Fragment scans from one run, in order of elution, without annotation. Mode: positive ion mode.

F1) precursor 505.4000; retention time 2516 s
| m/z | rel. int. |
|---|---|
| 111.1212 | 7 |
| 155.0922 | 9 |
| 191.0271 | 5 |
| 282.1285 | 6 |
| 283.0689 | 23 |
| 333.0753 | 7 |
| 363.3764 | 6 |
| 417.4412 | 14 |
| 421.4517 | 7 |
| 424.4247 | 9 |
| 429.3603 | 12 |
| 431.3262 | 7 |
| 442.3931 | 12 |
| 445.4660 | 17 |
| 447.3726 | 32 |
| 459.3785 | 17 |
| 460.3130 | 100 |
| 470.5237 | 6 |
| 486.5150 | 8 |
| 487.4070 | 84 |
| 488.4551 | 20 |
| 490.3943 | 10 |

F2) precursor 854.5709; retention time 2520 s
| m/z | rel. int. |
|---|---|
| 109.1006 | 2 |
| 120.9656 | 24 |
| 121.1006 | 2 |
| 124.0363 | 8 |
| 184.0723 | 46 |
| 207.9960 | 3 |
| 222.0124 | 100 |
| 305.9805 | 4 |
| 425.2378 | 2 |
| 487.2173 | 8 |
| 655.5042 | 10 |
| 753.4752 | 2 |
| 767.4496 | 7 |

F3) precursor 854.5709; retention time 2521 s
| m/z | rel. int. |
|---|---|
| 184.0536 | 9 |
| 221.9404 | 56 |
| 487.3169 | 5 |
| 549.6003 | 4 |
| 588.3909 | 19 |
| 609.5793 | 8 |
| 610.5919 | 26 |
| 633.6343 | 13 |
| 655.6066 | 21 |
| 669.6791 | 51 |
| 713.5654 | 7 |
| 747.4905 | 3 |
| 753.5331 | 100 |
| 767.5481 | 30 |
| 780.5872 | 3 |
| 795.7584 | 5 |
| 796.6307 | 7 |
| 809.8007 | 6 |
| 822.6848 | 5 |
| 824.5736 | 4 |
| 836.5270 | 16 |
| 837.6666 | 5 |

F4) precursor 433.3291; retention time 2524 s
| m/z | rel. int. |
|---|---|
| 99.0721 | 18 |
| 127.0536 | 67 |
| 141.0555 | 64 |
| 148.9457 | 22 |
| 167.0300 | 4 |
| 208.9160 | 4 |
| 210.9895 | 6 |
| 275.0817 | 95 |
| 289.0659 | 100 |
| 293.1283 | 22 |
| 307.1986 | 29 |
| 318.9019 | 3 |
| 320.9131 | 36 |
| 322.0476 | 3 |
| 322.9122 | 34 |
| 323.9842 | 3 |
| 335.2604 | 4 |
| 345.0522 | 3 |
| 370.2224 | 3 |
| 415.3846 | 9 |
| 416.2419 | 7 |
| 424.9572 | 3 |

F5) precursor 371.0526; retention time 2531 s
| m/z | rel. int. |
|---|---|
| 111.0510 | 2 |
| 128.9944 | 9 |
| 147.1410 | 10 |
| 195.0233 | 21 |
| 203.1626 | 2 |
| 237.1570 | 3 |
| 241.2809 | 9 |
| 259.1800 | 30 |
| 268.3256 | 3 |
| 269.0140 | 5 |
| 283.2239 | 5 |
| 295.0551 | 10 |
| 307.3511 | 2 |
| 311.0875 | 7 |
| 313.1425 | 3 |
| 325.2895 | 4 |
| 326.3985 | 3 |
| 329.0551 | 98 |
| 329.7309 | 4 |
| 353.1077 | 26 |
| 354.0468 | 3 |
| 355.1350 | 100 |

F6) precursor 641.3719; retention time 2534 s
| m/z | rel. int. |
|---|---|
| 194.9932 | 100 |
| 329.2773 | 6 |
| 355.2728 | 8 |
| 437.3684 | 7 |
| 455.4014 | 8 |
| 456.3253 | 10 |
| 483.4794 | 7 |
| 500.7161 | 12 |
| 506.4124 | 6 |
| 511.3891 | 8 |
| 517.4918 | 52 |
| 559.5079 | 5 |
| 560.5974 | 12 |
| 567.4199 | 11 |
| 578.3680 | 18 |
| 580.5490 | 5 |
| 581.6006 | 12 |
| 583.4685 | 14 |
| 596.6060 | 5 |
| 622.6719 | 19 |
| 623.6401 | 36 |
| 624.5850 | 22 |

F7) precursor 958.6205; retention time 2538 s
| m/z | rel. int. |
|---|---|
| 287.0344 | 31 |
| 456.6733 | 9 |
| 552.8041 | 6 |
| 651.7520 | 22 |
| 652.7136 | 14 |
| 653.7466 | 100 |
| 654.5011 | 9 |
| 687.2102 | 7 |
| 694.5521 | 6 |
| 727.7755 | 7 |
| 742.4413 | 8 |
| 776.7189 | 6 |
| 796.6605 | 9 |
| 806.5231 | 7 |
| 818.1689 | 8 |
| 848.5657 | 6 |
| 868.6326 | 7 |
| 871.6614 | 12 |
| 898.9553 | 9 |
| 900.6411 | 10 |
| 926.1271 | 6 |
| 940.7357 | 33 |

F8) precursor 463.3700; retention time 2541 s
| m/z | rel. int. |
|---|---|
| 85.1156 | 17 |
| 99.1240 | 13 |
| 100.0806 | 7 |
| 141.0834 | 26 |
| 142.0941 | 17 |
| 143.0116 | 5 |
| 155.1809 | 20 |
| 156.1300 | 21 |
| 157.1909 | 7 |
| 289.2934 | 15 |
| 290.1561 | 27 |
| 291.1500 | 35 |
| 295.1625 | 7 |
| 303.1703 | 10 |
| 304.1908 | 29 |
| 305.1858 | 31 |
| 308.1997 | 12 |
| 309.2174 | 10 |
| 322.1831 | 11 |
| 323.2402 | 14 |
| 351.1685 | 9 |
| 445.8873 | 100 |

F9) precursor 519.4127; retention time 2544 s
| m/z | rel. int. |
|---|---|
| 207.2220 | 4 |
| 255.1053 | 4 |
| 262.2841 | 3 |
| 280.8913 | 9 |
| 387.0710 | 3 |
| 393.2365 | 6 |
| 400.3760 | 5 |
| 401.8626 | 4 |
| 415.7546 | 6 |
| 419.3617 | 5 |
| 431.4058 | 4 |
| 445.2304 | 4 |
| 456.3099 | 5 |
| 461.3775 | 9 |
| 473.4778 | 6 |
| 474.4006 | 33 |
| 483.3693 | 4 |
| 497.0379 | 4 |
| 500.5186 | 89 |
| 501.5080 | 100 |
| 502.4047 | 8 |
| 503.1694 | 16 |

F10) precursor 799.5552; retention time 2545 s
| m/z | rel. int. |
|---|---|
| 95.0597 | 4 |
| 124.9987 | 2 |
| 163.1101 | 3 |
| 164.0762 | 2 |
| 169.0067 | 2 |
| 184.0723 | 100 |
| 185.0761 | 8 |
| 193.0362 | 64 |
| 211.8006 | 2 |
| 219.1727 | 28 |
| 234.1597 | 5 |
| 307.1139 | 6 |
| 352.2416 | 2 |
| 363.1771 | 16 |
| 427.3138 | 2 |
| 459.2296 | 2 |
| 460.2550 | 3 |
| 468.3467 | 2 |
| 578.5971 | 2 |
| 586.0510 | 2 |
| 616.5006 | 6 |
| 796.2032 | 2 |

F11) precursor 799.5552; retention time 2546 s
| m/z | rel. int. |
|---|---|
| 184.0411 | 38 |
| 193.0799 | 23 |
| 306.0892 | 20 |
| 307.2111 | 16 |
| 363.2962 | 31 |
| 459.3522 | 15 |
| 462.3724 | 12 |
| 463.4115 | 17 |
| 525.3831 | 21 |
| 552.5260 | 13 |
| 559.2644 | 12 |
| 581.4795 | 49 |
| 600.5750 | 12 |
| 607.5979 | 95 |
| 614.6616 | 38 |
| 687.5291 | 48 |
| 739.3987 | 14 |
| 740.6299 | 43 |
| 741.6683 | 42 |
| 743.5244 | 100 |
| 780.9115 | 17 |
| 781.7742 | 96 |

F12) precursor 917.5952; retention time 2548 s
| m/z | rel. int. |
|---|---|
| 194.9924 | 36 |
| 219.1917 | 21 |
| 319.1870 | 10 |
| 362.1721 | 7 |
| 469.5402 | 24 |
| 470.4928 | 41 |
| 471.4159 | 28 |
| 524.3976 | 16 |
| 551.5808 | 11 |
| 564.4283 | 20 |
| 612.6206 | 12 |
| 629.7307 | 15 |
| 632.4852 | 10 |
| 633.6132 | 10 |
| 743.6168 | 12 |
| 799.5940 | 100 |
| 831.6046 | 12 |
| 857.6462 | 23 |
| 881.8005 | 18 |
| 883.1525 | 7 |
| 899.0150 | 9 |
| 899.6726 | 31 |

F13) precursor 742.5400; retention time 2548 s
| m/z | rel. int. |
|---|---|
| 184.0263 | 34 |
| 404.3130 | 6 |
| 462.3424 | 4 |
| 502.7941 | 4 |
| 524.4603 | 6 |
| 557.4919 | 4 |
| 559.4847 | 6 |
| 563.5618 | 6 |
| 599.6591 | 8 |
| 601.5962 | 63 |
| 602.5912 | 5 |
| 641.5499 | 6 |
| 644.5743 | 4 |
| 648.3882 | 6 |
| 649.4882 | 11 |
| 679.6062 | 9 |
| 683.4813 | 100 |
| 684.4708 | 5 |
| 696.3035 | 7 |
| 697.4623 | 56 |
| 724.5575 | 13 |
| 725.6189 | 14 |

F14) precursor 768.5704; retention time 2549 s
| m/z | rel. int. |
|---|---|
| 95.0852 | 4 |
| 109.1008 | 4 |
| 123.1164 | 3 |
| 184.0725 | 3 |
| 198.9732 | 13 |
| 239.2358 | 9 |
| 313.2724 | 16 |
| 551.5006 | 100 |

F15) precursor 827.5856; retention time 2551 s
| m/z | rel. int. |
|---|---|
| 269.1887 | 2 |
| 324.2969 | 27 |
| 361.2928 | 15 |
| 441.2418 | 3 |
| 496.3137 | 7 |
| 542.3218 | 29 |
| 583.5473 | 100 |
| 584.3101 | 5 |
| 767.5566 | 8 |
| 768.5328 | 6 |
| 782.4949 | 24 |
| 809.5918 | 6 |
| 827.5836 | 6 |

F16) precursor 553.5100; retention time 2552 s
| m/z | rel. int. |
|---|---|
| 123.0382 | 11 |
| 124.0792 | 4 |
| 125.0815 | 5 |
| 126.0754 | 2 |
| 137.0893 | 11 |
| 138.0779 | 4 |
| 139.1836 | 3 |
| 151.0948 | 7 |
| 152.1572 | 3 |
| 165.0947 | 5 |
| 166.1551 | 3 |
| 221.1867 | 10 |
| 222.1788 | 9 |
| 239.2025 | 100 |
| 240.2069 | 89 |
| 241.1578 | 12 |
| 257.2453 | 2 |
| 295.3006 | 2 |
| 296.3340 | 2 |
| 297.2688 | 2 |
| 298.3187 | 2 |
| 313.2090 | 3 |

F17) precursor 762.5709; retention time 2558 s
| m/z | rel. int. |
|---|---|
| 184.0050 | 38 |
| 185.0218 | 4 |
| 210.9066 | 3 |
| 313.3036 | 4 |
| 399.3025 | 9 |
| 431.2424 | 3 |
| 432.1651 | 3 |
| 505.1722 | 7 |
| 506.3095 | 8 |
| 507.1447 | 3 |
| 576.5797 | 3 |
| 577.6287 | 93 |
| 590.8184 | 6 |
| 621.5874 | 100 |
| 622.2756 | 3 |
| 688.5913 | 2 |
| 704.6603 | 16 |
| 706.4459 | 17 |
| 727.2867 | 7 |
| 730.6331 | 2 |
| 744.6331 | 18 |
| 745.5999 | 4 |

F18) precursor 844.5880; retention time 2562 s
| m/z | rel. int. |
|---|---|
| 184.0497 | 10 |
| 341.3292 | 5 |
| 361.2759 | 8 |
| 408.3514 | 9 |
| 498.3886 | 6 |
| 551.5356 | 74 |
| 587.5211 | 6 |
| 600.6334 | 7 |
| 603.2463 | 6 |
| 605.7223 | 11 |
| 620.3112 | 17 |
| 626.4922 | 24 |
| 627.5846 | 52 |
| 628.4921 | 5 |
| 645.5090 | 8 |
| 659.7098 | 100 |
| 763.3617 | 20 |
| 781.6295 | 5 |
| 784.5227 | 21 |
| 785.5648 | 9 |
| 825.7930 | 7 |
| 826.6326 | 31 |

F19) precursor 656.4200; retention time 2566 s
| m/z | rel. int. |
|---|---|
| 443.1750 | 5 |
| 499.2373 | 100 |
| 555.2999 | 64 |
| 611.3617 | 15 |

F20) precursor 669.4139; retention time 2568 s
| m/z | rel. int. |
|---|---|
| 311.2669 | 11 |
| 364.2427 | 12 |
| 416.1517 | 11 |
| 432.1352 | 17 |
| 483.4385 | 14 |
| 484.4430 | 37 |
| 544.5060 | 13 |
| 564.2385 | 22 |
| 571.3925 | 25 |
| 588.6719 | 15 |
| 605.6619 | 22 |
| 606.6216 | 33 |
| 609.5410 | 17 |
| 611.2134 | 100 |
| 612.1520 | 11 |
| 613.3317 | 60 |
| 622.9123 | 14 |
| 623.6307 | 31 |
| 624.4535 | 67 |
| 650.7763 | 14 |
| 651.6064 | 40 |
| 652.6107 | 17 |

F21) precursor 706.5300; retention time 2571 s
| m/z | rel. int. |
|---|---|
| 184.0010 | 100 |
| 184.9762 | 28 |
| 185.9574 | 12 |

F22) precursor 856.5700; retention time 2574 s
| m/z | rel. int. |
|---|---|
| 184.0132 | 100 |
| 184.9823 | 23 |
| 186.0586 | 7 |
| 551.5308 | 2 |
| 584.6667 | 2 |
| 671.5693 | 43 |
| 755.6935 | 2 |
| 769.4933 | 5 |
| 796.4314 | 2 |
| 838.7668 | 6 |

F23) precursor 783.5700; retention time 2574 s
| m/z | rel. int. |
|---|---|
| 102.0546 | 25 |
| 124.9993 | 7 |
| 184.0722 | 100 |
| 185.0755 | 12 |
| 195.0014 | 3 |
| 214.9467 | 4 |
| 290.2270 | 2 |
| 293.0117 | 2 |
| 331.7342 | 2 |
| 386.2848 | 2 |
| 387.0956 | 3 |
| 400.4695 | 2 |
| 462.6637 | 2 |
| 489.0374 | 2 |
| 563.7076 | 2 |

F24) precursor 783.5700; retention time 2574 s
| m/z | rel. int. |
|---|---|
| 184.0352 | 24 |
| 325.3524 | 4 |
| 471.4397 | 4 |
| 509.5856 | 6 |
| 510.5364 | 12 |
| 545.2548 | 4 |
| 552.6591 | 5 |
| 566.5566 | 4 |
| 583.6013 | 25 |
| 584.5862 | 100 |
| 599.6624 | 7 |
| 602.6385 | 4 |
| 611.6409 | 9 |
| 642.5475 | 9 |
| 664.7240 | 6 |
| 671.5834 | 4 |
| 682.0607 | 8 |
| 682.7373 | 14 |
| 709.5958 | 7 |
| 724.6726 | 7 |
| 765.5996 | 19 |
| 766.3522 | 3 |

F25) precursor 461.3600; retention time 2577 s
| m/z | rel. int. |
|---|---|
| 99.0595 | 31 |
| 113.0971 | 9 |
| 141.0682 | 69 |
| 148.9830 | 11 |
| 155.1130 | 66 |
| 289.0979 | 100 |
| 301.8448 | 4 |
| 303.1129 | 93 |
| 307.1723 | 30 |
| 321.2096 | 29 |
| 443.3437 | 2 |

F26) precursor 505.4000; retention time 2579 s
| m/z | rel. int. |
|---|---|
| 241.0683 | 9 |
| 281.1326 | 19 |
| 282.2169 | 22 |
| 283.1215 | 16 |
| 311.2137 | 8 |
| 342.2887 | 7 |
| 375.4459 | 9 |
| 415.9719 | 13 |
| 417.1643 | 18 |
| 424.1489 | 10 |
| 442.3672 | 26 |
| 445.3553 | 21 |
| 447.1978 | 19 |
| 459.8246 | 38 |
| 460.4460 | 58 |
| 461.3217 | 9 |
| 469.4817 | 17 |
| 486.8330 | 17 |
| 487.4925 | 100 |
| 488.4555 | 18 |
| 489.2371 | 7 |
| 497.0496 | 25 |

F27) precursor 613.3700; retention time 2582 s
| m/z | rel. int. |
|---|---|
| 443.1764 | 2 |
| 444.1782 | 10 |
| 445.1812 | 13 |
| 499.2364 | 6 |
| 500.2405 | 49 |
| 501.2438 | 100 |
| 556.2999 | 4 |
| 557.3062 | 17 |

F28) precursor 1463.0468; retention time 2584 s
| m/z | rel. int. |
|---|---|
| 437.3665 | 7 |
| 452.4767 | 9 |
| 588.3749 | 4 |
| 626.1018 | 6 |
| 704.5576 | 12 |
| 735.5863 | 6 |
| 744.5491 | 4 |
| 756.6354 | 8 |
| 757.7015 | 7 |
| 767.5527 | 10 |
| 840.4961 | 6 |
| 868.5846 | 5 |
| 893.3489 | 6 |
| 912.6180 | 27 |
| 940.7081 | 7 |
| 1028.2222 | 13 |
| 1150.5505 | 3 |
| 1206.6454 | 100 |
| 1234.0088 | 3 |
| 1253.4514 | 11 |
| 1391.0585 | 35 |

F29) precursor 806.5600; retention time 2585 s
| m/z | rel. int. |
|---|---|
| 184.0219 | 100 |
| 185.0102 | 19 |
| 185.9759 | 6 |
| 194.9526 | 13 |
| 221.9627 | 6 |
| 621.5659 | 4 |
| 701.7538 | 3 |
| 704.5416 | 3 |
| 705.5922 | 4 |
| 788.6949 | 7 |

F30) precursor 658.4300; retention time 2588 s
| m/z | rel. int. |
|---|---|
| 100.1115 | 2 |
| 184.0726 | 2 |
| 444.1786 | 2 |
| 445.1804 | 4 |
| 499.2370 | 11 |
| 500.2402 | 68 |
| 501.2436 | 100 |
| 556.3024 | 26 |
| 557.3057 | 84 |
| 612.3613 | 2 |
| 613.3672 | 21 |

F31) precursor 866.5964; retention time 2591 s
| m/z | rel. int. |
|---|---|
| 258.0942 | 59 |
| 536.3097 | 9 |
| 568.1527 | 12 |
| 609.5348 | 88 |
| 610.4239 | 11 |
| 622.6316 | 22 |
| 623.5946 | 12 |
| 655.2103 | 11 |
| 667.7316 | 13 |
| 681.7252 | 100 |
| 726.7244 | 18 |
| 752.5823 | 11 |
| 765.6289 | 50 |
| 767.7994 | 12 |
| 768.6265 | 11 |
| 792.6749 | 13 |
| 803.6519 | 32 |
| 806.6693 | 11 |
| 808.5374 | 16 |
| 834.6586 | 21 |
| 848.7577 | 40 |
| 849.7448 | 25 |

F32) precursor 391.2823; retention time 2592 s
| m/z | rel. int. |
|---|---|
| 71.0997 | 11 |
| 113.0761 | 35 |
| 148.9927 | 94 |
| 166.9973 | 23 |
| 260.9831 | 26 |
| 279.1359 | 100 |
| 289.2452 | 2 |
| 328.2766 | 3 |
| 346.2244 | 2 |
| 373.2572 | 7 |
| 374.2921 | 2 |

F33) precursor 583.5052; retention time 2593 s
| m/z | rel. int. |
|---|---|
| 203.1533 | 7 |
| 261.1838 | 8 |
| 267.2147 | 9 |
| 269.1916 | 15 |
| 271.2251 | 7 |
| 277.3330 | 7 |
| 279.2320 | 100 |
| 281.2207 | 6 |
| 285.2461 | 16 |
| 373.2662 | 6 |
| 387.4073 | 5 |
| 409.4495 | 6 |
| 425.4438 | 8 |
| 491.5359 | 38 |
| 493.5429 | 5 |
| 509.5714 | 21 |
| 517.5808 | 7 |
| 520.4980 | 23 |
| 538.6146 | 10 |
| 547.5116 | 10 |
| 565.4990 | 64 |
| 566.4691 | 13 |

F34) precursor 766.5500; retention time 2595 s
| m/z | rel. int. |
|---|---|
| 184.0272 | 31 |
| 198.8987 | 94 |
| 375.2947 | 7 |
| 403.3299 | 8 |
| 489.3625 | 9 |
| 511.3664 | 37 |
| 549.5959 | 22 |
| 551.7386 | 6 |
| 594.5385 | 9 |
| 611.6615 | 6 |
| 613.6113 | 23 |
| 623.7076 | 9 |
| 624.5973 | 5 |
| 625.6505 | 100 |
| 643.7799 | 5 |
| 685.6614 | 5 |
| 693.5160 | 7 |
| 703.7964 | 6 |
| 707.5264 | 25 |
| 721.7142 | 5 |
| 748.5402 | 28 |
| 749.6643 | 25 |

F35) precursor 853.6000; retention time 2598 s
| m/z | rel. int. |
|---|---|
| 324.2531 | 10 |
| 350.2994 | 10 |
| 361.1814 | 8 |
| 387.2859 | 6 |
| 496.3982 | 2 |
| 522.3391 | 6 |
| 542.2960 | 15 |
| 568.3241 | 10 |
| 609.5253 | 100 |
| 610.5093 | 2 |
| 768.5673 | 4 |
| 808.5171 | 19 |
| 835.5945 | 2 |

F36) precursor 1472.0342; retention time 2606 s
| m/z | rel. int. |
|---|---|
| 562.3922 | 3 |
| 647.6254 | 23 |
| 667.4244 | 12 |
| 668.4825 | 27 |
| 705.6575 | 10 |
| 726.6912 | 100 |
| 727.7174 | 91 |
| 728.3748 | 9 |
| 734.6398 | 27 |
| 740.6832 | 15 |
| 767.5455 | 58 |
| 769.0251 | 18 |
| 902.6526 | 7 |
| 1037.8932 | 13 |
| 1368.1051 | 22 |

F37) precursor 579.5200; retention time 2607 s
| m/z | rel. int. |
|---|---|
| 123.0978 | 11 |
| 136.0445 | 8 |
| 137.0460 | 10 |
| 149.1025 | 13 |
| 151.0742 | 8 |
| 152.0125 | 8 |
| 165.1797 | 11 |
| 239.2656 | 41 |
| 240.1942 | 53 |
| 241.1469 | 18 |
| 247.3025 | 23 |
| 248.1830 | 17 |
| 265.1959 | 72 |
| 266.2183 | 100 |
| 267.2572 | 55 |
| 321.2509 | 18 |
| 322.2426 | 35 |
| 323.2507 | 33 |
| 504.5332 | 8 |
| 505.5216 | 35 |
| 523.7482 | 9 |
| 561.4974 | 17 |

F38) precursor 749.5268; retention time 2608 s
| m/z | rel. int. |
|---|---|
| 184.0295 | 100 |
| 185.0548 | 23 |
| 313.3108 | 9 |
| 364.4106 | 8 |
| 493.4066 | 6 |
| 501.9785 | 6 |
| 559.3317 | 6 |
| 563.5164 | 7 |
| 564.7069 | 12 |
| 576.6566 | 9 |
| 577.6743 | 76 |
| 578.5602 | 70 |
| 606.6973 | 11 |
| 668.7161 | 7 |
| 678.7792 | 7 |
| 686.4241 | 12 |
| 689.6012 | 10 |
| 690.7015 | 26 |
| 691.6000 | 9 |
| 703.8756 | 9 |
| 713.6256 | 16 |
| 731.6035 | 81 |

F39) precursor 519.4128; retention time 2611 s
| m/z | rel. int. |
|---|---|
| 195.1181 | 9 |
| 253.2662 | 6 |
| 280.1915 | 8 |
| 281.0479 | 24 |
| 373.2260 | 6 |
| 377.3894 | 6 |
| 391.4142 | 8 |
| 417.3923 | 5 |
| 420.4316 | 9 |
| 427.3966 | 7 |
| 442.4342 | 6 |
| 443.3662 | 5 |
| 445.3347 | 8 |
| 461.4279 | 10 |
| 473.3318 | 15 |
| 474.3466 | 100 |
| 477.1767 | 5 |
| 484.2640 | 12 |
| 499.9991 | 6 |
| 501.5902 | 100 |
| 502.5076 | 7 |
| 503.3137 | 24 |

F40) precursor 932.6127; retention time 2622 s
| m/z | rel. int. |
|---|---|
| 91.9709 | 4 |
| 173.0146 | 4 |
| 184.0716 | 8 |
| 286.9887 | 100 |
| 287.9915 | 18 |
| 292.2119 | 4 |
| 352.9388 | 4 |
| 357.3297 | 4 |
| 361.0515 | 4 |
| 627.5247 | 5 |
| 629.5850 | 4 |
| 641.9397 | 4 |
| 664.2382 | 4 |
| 675.2634 | 4 |
| 798.5890 | 3 |

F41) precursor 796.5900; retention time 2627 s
| m/z | rel. int. |
|---|---|
| 95.0853 | 6 |
| 97.1009 | 3 |
| 109.1007 | 4 |
| 121.1008 | 3 |
| 123.1161 | 2 |
| 135.1161 | 2 |
| 183.0410 | 2 |
| 184.0724 | 12 |
| 239.2355 | 3 |
| 240.2391 | 3 |
| 265.2513 | 5 |
| 266.2545 | 4 |
| 313.2723 | 4 |
| 314.2755 | 4 |
| 315.2783 | 2 |
| 339.2880 | 12 |
| 340.2914 | 6 |
| 341.2937 | 3 |
| 577.5160 | 15 |
| 578.5194 | 27 |
| 579.5231 | 100 |
| 625.5154 | 9 |

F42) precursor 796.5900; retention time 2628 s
| m/z | rel. int. |
|---|---|
| 577.6271 | 17 |
| 578.6674 | 34 |
| 579.5989 | 100 |
| 580.3448 | 5 |
| 625.5912 | 20 |

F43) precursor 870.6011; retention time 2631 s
| m/z | rel. int. |
|---|---|
| 184.0132 | 7 |
| 287.3532 | 3 |
| 486.5429 | 2 |
| 577.6057 | 100 |
| 578.6307 | 3 |
| 599.6517 | 3 |
| 626.6682 | 5 |
| 651.7373 | 4 |
| 652.6505 | 10 |
| 653.6204 | 43 |
| 685.8164 | 9 |
| 772.6542 | 2 |
| 794.6807 | 4 |
| 807.5071 | 4 |
| 810.5713 | 9 |
| 812.6196 | 6 |
| 825.6982 | 2 |
| 835.8202 | 3 |
| 838.6056 | 3 |
| 852.6173 | 19 |

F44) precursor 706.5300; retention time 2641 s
| m/z | rel. int. |
|---|---|
| 184.0320 | 100 |
| 185.0052 | 26 |
| 186.0025 | 11 |
| 688.6281 | 2 |

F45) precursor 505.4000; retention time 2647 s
| m/z | rel. int. |
|---|---|
| 251.1829 | 7 |
| 281.1828 | 7 |
| 282.1570 | 6 |
| 283.1400 | 8 |
| 311.3733 | 5 |
| 347.3447 | 6 |
| 382.3328 | 5 |
| 400.2979 | 5 |
| 411.3520 | 5 |
| 424.2940 | 13 |
| 426.3787 | 4 |
| 442.4045 | 9 |
| 447.3285 | 8 |
| 459.3535 | 8 |
| 460.3628 | 61 |
| 461.3251 | 7 |
| 463.7810 | 5 |
| 486.4408 | 9 |
| 487.5183 | 100 |
| 488.3842 | 13 |
| 489.2900 | 6 |
| 497.0583 | 7 |

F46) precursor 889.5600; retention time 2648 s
| m/z | rel. int. |
|---|---|
| 269.3034 | 2 |
| 270.2582 | 2 |
| 341.3201 | 4 |
| 342.3432 | 5 |
| 343.3646 | 4 |
| 344.3224 | 4 |
| 584.3989 | 3 |
| 604.4292 | 3 |
| 610.6744 | 4 |
| 627.6235 | 25 |
| 628.6001 | 39 |
| 629.5931 | 100 |
| 704.7491 | 10 |
| 730.6986 | 2 |
| 813.5001 | 6 |
| 829.6417 | 4 |
| 831.6974 | 9 |
| 857.6886 | 6 |
| 871.6620 | 10 |

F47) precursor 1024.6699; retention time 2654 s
| m/z | rel. int. |
|---|---|
| 264.2778 | 12 |
| 389.2504 | 11 |
| 502.6833 | 14 |
| 509.3504 | 14 |
| 517.4764 | 17 |
| 518.3727 | 11 |
| 520.6626 | 27 |
| 538.6555 | 17 |
| 550.4376 | 13 |
| 609.7490 | 44 |
| 626.2407 | 15 |
| 659.4661 | 13 |
| 663.5184 | 15 |
| 682.5762 | 20 |
| 830.8025 | 19 |
| 834.7557 | 11 |
| 862.8717 | 21 |
| 954.4559 | 12 |
| 988.9641 | 18 |
| 990.0660 | 11 |
| 1006.8157 | 100 |
| 1007.4374 | 24 |

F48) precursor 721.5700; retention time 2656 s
| m/z | rel. int. |
|---|---|
| 184.0355 | 100 |
| 185.0323 | 28 |
| 186.0209 | 9 |
| 703.6516 | 26 |

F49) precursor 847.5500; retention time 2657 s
| m/z | rel. int. |
|---|---|
| 184.0352 | 36 |
| 364.4238 | 13 |
| 477.3690 | 13 |
| 507.5639 | 14 |
| 563.3373 | 10 |
| 576.7153 | 10 |
| 577.6008 | 27 |
| 578.6649 | 9 |
| 591.5386 | 10 |
| 601.5498 | 10 |
| 602.7914 | 39 |
| 603.6249 | 46 |
| 627.7490 | 19 |
| 662.7124 | 65 |
| 673.5896 | 9 |
| 675.5282 | 31 |
| 717.6672 | 9 |
| 760.4590 | 11 |
| 784.5798 | 19 |
| 787.7473 | 12 |
| 829.5947 | 100 |
| 830.7053 | 16 |

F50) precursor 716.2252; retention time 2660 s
| m/z | rel. int. |
|---|---|
| 183.9935 | 20 |
| 223.0433 | 3 |
| 266.9800 | 3 |
| 281.0716 | 9 |
| 297.1216 | 8 |
| 341.0872 | 6 |
| 355.0267 | 26 |
| 371.0298 | 28 |
| 429.0756 | 100 |
| 445.1067 | 47 |
| 519.1531 | 6 |
| 547.5419 | 4 |
| 651.0605 | 8 |
| 665.6584 | 3 |
| 667.1241 | 76 |
| 681.2498 | 41 |
| 697.6544 | 3 |
| 698.5631 | 3 |

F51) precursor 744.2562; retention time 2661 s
| m/z | rel. int. |
|---|---|
| 184.0179 | 12 |
| 267.0094 | 3 |
| 281.0843 | 8 |
| 297.0650 | 4 |
| 341.0031 | 8 |
| 355.0552 | 27 |
| 371.0798 | 21 |
| 429.1100 | 100 |
| 445.1177 | 40 |
| 519.1790 | 7 |
| 525.4911 | 3 |
| 619.4684 | 2 |
| 651.2507 | 6 |
| 667.1561 | 40 |
| 681.2677 | 30 |
| 683.5663 | 3 |
| 684.5430 | 9 |
| 685.5645 | 3 |
| 687.4507 | 2 |
| 688.4550 | 7 |
| 726.4907 | 5 |
| 727.4163 | 2 |

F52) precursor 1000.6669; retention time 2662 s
| m/z | rel. int. |
|---|---|
| 362.2949 | 13 |
| 409.3752 | 22 |
| 530.5300 | 25 |
| 553.5584 | 24 |
| 583.6255 | 19 |
| 617.4307 | 13 |
| 644.2075 | 14 |
| 651.5891 | 13 |
| 672.0141 | 16 |
| 716.0911 | 14 |
| 730.7706 | 17 |
| 750.6875 | 30 |
| 753.7606 | 16 |
| 794.6882 | 20 |
| 828.6836 | 22 |
| 830.6111 | 30 |
| 841.6179 | 33 |
| 861.9913 | 13 |
| 940.9916 | 43 |
| 954.9657 | 13 |
| 970.5320 | 27 |
| 982.6771 | 100 |

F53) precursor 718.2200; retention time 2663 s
| m/z | rel. int. |
|---|---|
| 184.0019 | 37 |
| 184.9503 | 4 |
| 281.1025 | 5 |
| 282.0810 | 5 |
| 355.2017 | 14 |
| 356.1801 | 7 |
| 357.1273 | 14 |
| 371.0898 | 18 |
| 372.1289 | 10 |
| 373.2194 | 28 |
| 429.1076 | 40 |
| 430.1213 | 27 |
| 431.1000 | 82 |
| 445.1861 | 22 |
| 446.2464 | 18 |
| 447.1656 | 37 |
| 620.6240 | 5 |
| 653.1675 | 4 |
| 667.3694 | 4 |
| 669.0762 | 100 |
| 683.2096 | 78 |
| 700.6547 | 20 |

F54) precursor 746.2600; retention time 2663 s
| m/z | rel. int. |
|---|---|
| 184.0138 | 90 |
| 195.0604 | 9 |
| 355.1562 | 15 |
| 356.1039 | 13 |
| 357.1430 | 26 |
| 371.1871 | 15 |
| 373.1624 | 26 |
| 429.1616 | 49 |
| 430.1688 | 44 |
| 431.0997 | 100 |
| 445.2842 | 18 |
| 446.3359 | 17 |
| 447.1901 | 44 |
| 521.1033 | 9 |
| 575.6283 | 50 |
| 653.2172 | 15 |
| 668.6329 | 24 |
| 669.3308 | 43 |
| 683.2706 | 62 |
| 687.5940 | 10 |
| 728.6433 | 53 |
| 729.4149 | 10 |

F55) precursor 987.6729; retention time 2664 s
| m/z | rel. int. |
|---|---|
| 219.0745 | 10 |
| 346.2064 | 3 |
| 362.2010 | 11 |
| 524.4069 | 2 |
| 564.4292 | 12 |
| 574.3921 | 2 |
| 579.5037 | 8 |
| 624.4138 | 100 |
| 627.5214 | 3 |
| 628.5829 | 8 |
| 686.4160 | 4 |
| 687.4216 | 3 |
| 742.4338 | 2 |
| 743.5057 | 11 |
| 767.5743 | 10 |
| 783.5009 | 55 |
| 787.6238 | 7 |
| 799.5009 | 55 |
| 828.6143 | 11 |
| 929.7129 | 5 |

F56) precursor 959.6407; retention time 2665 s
| m/z | rel. int. |
|---|---|
| 297.2554 | 14 |
| 310.9485 | 11 |
| 313.3506 | 10 |
| 320.1840 | 11 |
| 393.9387 | 11 |
| 535.3568 | 11 |
| 653.5747 | 28 |
| 654.5432 | 100 |
| 681.6070 | 11 |
| 699.6851 | 11 |
| 787.4684 | 11 |
| 794.7313 | 15 |
| 822.1097 | 11 |
| 845.7897 | 11 |
| 855.6976 | 12 |
| 886.7429 | 11 |
| 896.6606 | 14 |
| 901.6414 | 11 |
| 905.9034 | 10 |
| 915.7219 | 11 |
| 924.5887 | 10 |
| 941.8702 | 62 |

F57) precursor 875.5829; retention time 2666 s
| m/z | rel. int. |
|---|---|
| 219.0608 | 13 |
| 346.2513 | 4 |
| 362.2107 | 5 |
| 524.2507 | 4 |
| 564.4283 | 20 |
| 577.5339 | 3 |
| 579.5100 | 4 |
| 604.6810 | 4 |
| 624.4261 | 100 |
| 686.4652 | 3 |
| 690.7748 | 4 |
| 742.6372 | 5 |
| 743.5020 | 20 |
| 783.6039 | 14 |
| 787.5865 | 6 |
| 793.6228 | 6 |
| 799.5594 | 71 |
| 812.4436 | 5 |
| 815.7601 | 2 |
| 828.5577 | 8 |
| 830.4922 | 14 |
| 857.6597 | 8 |

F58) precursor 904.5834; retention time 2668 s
| m/z | rel. int. |
|---|---|
| 365.3481 | 20 |
| 576.8510 | 33 |
| 591.6125 | 24 |
| 599.7107 | 39 |
| 602.2631 | 27 |
| 627.8188 | 45 |
| 643.5594 | 21 |
| 644.7861 | 85 |
| 647.7944 | 21 |
| 658.6920 | 25 |
| 729.0704 | 23 |
| 742.6019 | 20 |
| 763.6104 | 20 |
| 770.6945 | 22 |
| 805.6156 | 91 |
| 815.6493 | 20 |
| 823.6803 | 49 |
| 827.5657 | 37 |
| 843.7267 | 29 |
| 876.5675 | 20 |
| 886.9092 | 100 |
| 887.8818 | 54 |

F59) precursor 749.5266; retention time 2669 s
| m/z | rel. int. |
|---|---|
| 184.0281 | 100 |
| 185.0606 | 15 |
| 357.1257 | 9 |
| 385.4311 | 9 |
| 432.2297 | 22 |
| 450.2590 | 11 |
| 496.4323 | 17 |
| 497.4768 | 30 |
| 550.5167 | 8 |
| 575.4481 | 8 |
| 577.7271 | 83 |
| 578.9043 | 9 |
| 593.7852 | 11 |
| 619.3612 | 10 |
| 623.6306 | 50 |
| 651.6158 | 9 |
| 686.5187 | 33 |
| 690.6400 | 20 |
| 704.5332 | 13 |
| 713.5948 | 11 |
| 731.6743 | 64 |
| 732.8049 | 15 |

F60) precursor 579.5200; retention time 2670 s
| m/z | rel. int. |
|---|---|
| 121.0128 | 5 |
| 123.1242 | 6 |
| 135.0369 | 12 |
| 137.0150 | 8 |
| 149.0643 | 8 |
| 151.0582 | 9 |
| 165.1060 | 6 |
| 239.1516 | 40 |
| 240.1788 | 42 |
| 241.2400 | 11 |
| 247.1607 | 15 |
| 248.1947 | 18 |
| 249.1429 | 6 |
| 265.2137 | 82 |
| 266.1999 | 100 |
| 267.1986 | 27 |
| 321.2356 | 11 |
| 322.2628 | 16 |
| 323.2629 | 7 |
| 504.5914 | 16 |
| 505.5763 | 14 |
| 522.6000 | 5 |

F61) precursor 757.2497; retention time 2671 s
| m/z | rel. int. |
|---|---|
| 184.0226 | 100 |
| 185.0379 | 17 |
| 186.0428 | 11 |
| 539.3593 | 3 |
| 572.5824 | 2 |
| 573.7062 | 4 |
| 574.5918 | 4 |
| 615.5847 | 2 |
| 616.7095 | 3 |
| 659.7097 | 3 |
| 676.5417 | 4 |
| 693.7288 | 3 |
| 696.6682 | 3 |
| 697.5792 | 35 |
| 698.5120 | 36 |
| 699.6560 | 2 |
| 738.7319 | 13 |
| 739.7333 | 12 |

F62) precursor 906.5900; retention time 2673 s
| m/z | rel. int. |
|---|---|
| 341.1274 | 14 |
| 355.1129 | 51 |
| 429.1461 | 82 |
| 503.0786 | 11 |
| 591.5202 | 23 |
| 601.5875 | 34 |
| 619.5112 | 10 |
| 627.6121 | 12 |
| 633.5986 | 13 |
| 645.3530 | 9 |
| 649.6531 | 16 |
| 776.6770 | 9 |
| 808.8739 | 9 |
| 831.8789 | 8 |
| 843.7015 | 14 |
| 846.6119 | 15 |
| 848.6093 | 100 |
| 849.5197 | 8 |
| 871.7134 | 14 |
| 888.0021 | 8 |
| 888.6447 | 68 |
| 889.6919 | 30 |

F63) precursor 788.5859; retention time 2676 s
| m/z | rel. int. |
|---|---|
| 184.0482 | 22 |
| 603.6185 | 100 |
| 615.5475 | 3 |
| 616.5494 | 19 |
| 617.6577 | 3 |
| 647.5804 | 96 |
| 730.6543 | 38 |
| 732.6996 | 6 |
| 770.7087 | 12 |
| 771.7421 | 3 |

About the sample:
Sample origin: Mus musculus
MS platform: LTQ Orbitrap Velos
Preparation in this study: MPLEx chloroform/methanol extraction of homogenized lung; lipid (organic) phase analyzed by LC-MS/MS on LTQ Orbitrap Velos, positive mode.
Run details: material: lung; time: 4 days; method: lipidomics LC-MS/MS positive mode, LTQ Orbitrap Velos
Project: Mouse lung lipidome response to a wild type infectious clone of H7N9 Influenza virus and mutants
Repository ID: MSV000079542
